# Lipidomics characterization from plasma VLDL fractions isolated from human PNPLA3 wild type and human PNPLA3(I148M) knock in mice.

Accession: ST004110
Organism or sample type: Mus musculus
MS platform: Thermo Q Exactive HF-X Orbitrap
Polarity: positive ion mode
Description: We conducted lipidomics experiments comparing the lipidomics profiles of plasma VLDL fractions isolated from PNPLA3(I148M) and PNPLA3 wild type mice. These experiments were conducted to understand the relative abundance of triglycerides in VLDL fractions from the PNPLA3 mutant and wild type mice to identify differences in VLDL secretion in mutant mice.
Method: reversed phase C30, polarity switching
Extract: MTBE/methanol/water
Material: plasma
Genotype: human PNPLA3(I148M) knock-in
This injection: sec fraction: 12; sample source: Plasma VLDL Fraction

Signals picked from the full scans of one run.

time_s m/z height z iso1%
1523 277.1657 3.2e5 - -
1523 348.1775 3.1e5 - -
1523 233.1759 3.1e5 - -
1523 407.2147 3.0e5 - -
1523 465.2191 3.0e5 - -
1523 469.2514 3.0e5 - -
1523 291.1815 2.9e5 - -
1523 250.1660 2.9e5 - -
1523 363.2133 2.8e5 - -
1523 333.2031 2.8e5 - -
1523 327.2136 2.7e5 - -
1523 338.1931 2.7e5 - -
1523 308.1825 2.7e5 - -
1523 209.1864 2.5e5 - -
1523 377.2290 2.4e5 - -
1523 289.2384 2.3e5 - -
1523 333.1659 2.3e5 - -
1523 265.1406 2.3e5 - -
1523 317.2082 2.2e5 - -
1523 317.1938 2.2e5 - -
1523 303.1926 2.2e5 - -
1523 262.1659 2.2e5 - -
1523 245.1607 2.0e5 - -
1523 383.2153 2.0e5 - -
1523 381.2607 2.0e5 - -
1523 365.2657 1.9e5 - -
1524 291.1559 3.9e5 - -
1524 335.1821 3.8e5 - -
1524 247.1552 3.7e5 - -
1524 237.2072 3.7e5 - -
1524 439.2413 3.6e5 - -
1524 236.1507 3.5e5 - -
1524 228.1456 3.4e5 - -
1524 291.1925 3.4e5 - -
1524 232.1204 3.3e5 - -
1524 213.2072 3.3e5 - -
1524 264.1817 3.3e5 - -
1524 307.2238 3.2e5 - -
1524 321.2394 3.2e5 - -
1524 319.1875 3.0e5 - -
